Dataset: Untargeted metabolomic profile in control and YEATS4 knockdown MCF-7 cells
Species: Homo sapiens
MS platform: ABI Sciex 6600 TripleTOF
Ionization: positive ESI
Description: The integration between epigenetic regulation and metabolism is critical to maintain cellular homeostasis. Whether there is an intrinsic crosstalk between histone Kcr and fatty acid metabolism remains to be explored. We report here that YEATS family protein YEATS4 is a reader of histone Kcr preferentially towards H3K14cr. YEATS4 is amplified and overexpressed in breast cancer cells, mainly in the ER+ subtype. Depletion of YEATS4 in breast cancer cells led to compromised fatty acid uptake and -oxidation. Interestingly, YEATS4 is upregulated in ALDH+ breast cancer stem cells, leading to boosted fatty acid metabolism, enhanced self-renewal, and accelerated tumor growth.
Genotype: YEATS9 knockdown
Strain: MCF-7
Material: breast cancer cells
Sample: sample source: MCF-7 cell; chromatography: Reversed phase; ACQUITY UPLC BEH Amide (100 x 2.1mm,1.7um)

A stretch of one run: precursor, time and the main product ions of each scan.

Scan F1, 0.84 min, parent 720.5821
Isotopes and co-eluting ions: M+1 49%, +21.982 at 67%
w (0-15%)	86.099	125.006	185.086	186.089	577.550	579.545	718.418
m (15-50%)	718.569
s (50-100%)	184.081

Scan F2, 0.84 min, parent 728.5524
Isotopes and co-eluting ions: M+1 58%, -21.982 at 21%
w (0-15%)	86.098	125.005	185.084	494.349	587.519	720.574	726.305
s (50-100%)	184.079	728.556

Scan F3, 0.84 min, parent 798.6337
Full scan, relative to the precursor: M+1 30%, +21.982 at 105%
w (0-15%)	185.078	605.563	739.484	798.639
m (15-50%)	184.081
s (50-100%)	746.609

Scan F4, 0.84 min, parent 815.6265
w (0-15%)	185.082	275.004	377.103	436.900	519.813	521.195	521.484	522.017	522.165	524.032	526.512	581.875	614.543	617.421	620.417	623.593	626.544	627.885	630.025	630.744	632.510	657.613	674.558	684.515	687.000	718.580	739.453	752.573	756.561	771.646	780.521	781.546	797.484	813.065
m (15-50%)	798.639
s (50-100%)	184.083

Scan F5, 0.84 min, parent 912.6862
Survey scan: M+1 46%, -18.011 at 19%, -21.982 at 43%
w (0-15%)	86.095	123.943	124.955	185.078	186.075	262.057	347.046	357.366	376.686	393.452	415.868	562.475	573.367	586.341	588.637	632.701	658.500	679.758	680.785	681.496	682.443	683.541	688.072	691.242	691.405	697.586	708.852	758.577	769.582	814.585	832.605	857.595	880.609	909.841
m (15-50%)	858.649
s (50-100%)	184.079

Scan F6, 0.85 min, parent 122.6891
w (0-15%)	53.042	96.048	106.031
m (15-50%)	78.037
s (50-100%)	80.054

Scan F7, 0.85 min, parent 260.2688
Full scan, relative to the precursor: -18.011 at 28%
w (0-15%)	52.019	53.039	88.076	96.049	106.030	123.058	260.270
m (15-50%)	78.036
s (50-100%)	80.052

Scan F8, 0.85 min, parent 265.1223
w (0-15%)	54.035	89.025	101.877	102.042	107.061	108.059	111.087	117.041	123.092	126.046	134.068	140.030	148.070	153.046	177.073	179.833	181.064	190.034	194.212	194.939	196.018	201.064	202.773	203.185	207.066	209.150	251.986	260.270
m (15-50%)	59.061	81.044	122.078	144.051	150.094	196.970	223.989
s (50-100%)	149.087

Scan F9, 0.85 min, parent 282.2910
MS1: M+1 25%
m (15-50%)	43.053	46.038	55.058	56.053	57.069	58.035	60.042	67.055	68.053	71.087	77.043	82.072	83.090	84.024	87.043	89.061	93.072	95.090	97.067	103.071	107.090	109.101	121.101	122.076	123.055	133.087	135.128	137.049	140.090	144.056	149.084	150.094	252.288	264.273
s (50-100%)	69.071	81.074

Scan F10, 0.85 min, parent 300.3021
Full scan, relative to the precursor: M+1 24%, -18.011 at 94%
w (0-15%)	41.037	43.054	45.034	46.031	58.030	60.047	68.053	71.085	79.056	85.101	86.067	91.054	96.084	100.079	107.090	109.101	110.102	121.107	135.121	149.139	262.262
m (15-50%)	55.054	56.050	57.070	67.056	70.067	82.067	83.086	93.070	95.089	97.103	252.276
s (50-100%)	69.070	81.070	264.280	282.287

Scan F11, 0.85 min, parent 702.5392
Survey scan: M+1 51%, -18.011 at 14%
w (0-15%)	56.048	69.068	81.077	86.099	95.088	97.106	107.094	123.129	193.064	212.808	252.276	263.130	264.285	282.285	323.863	354.196	367.948	371.106	464.749	464.979	465.376	466.195	466.320	468.015	471.255	475.340	475.505	476.253	477.899	485.678	486.806	493.112	508.301	547.500
m (15-50%)	561.512
s (50-100%)	184.077

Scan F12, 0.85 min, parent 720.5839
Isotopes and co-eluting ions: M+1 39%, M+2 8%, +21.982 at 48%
w (0-15%)	86.100	125.003	185.083	186.087	385.285	547.490	561.489	579.554	702.553	718.384
s (50-100%)	184.079	720.578
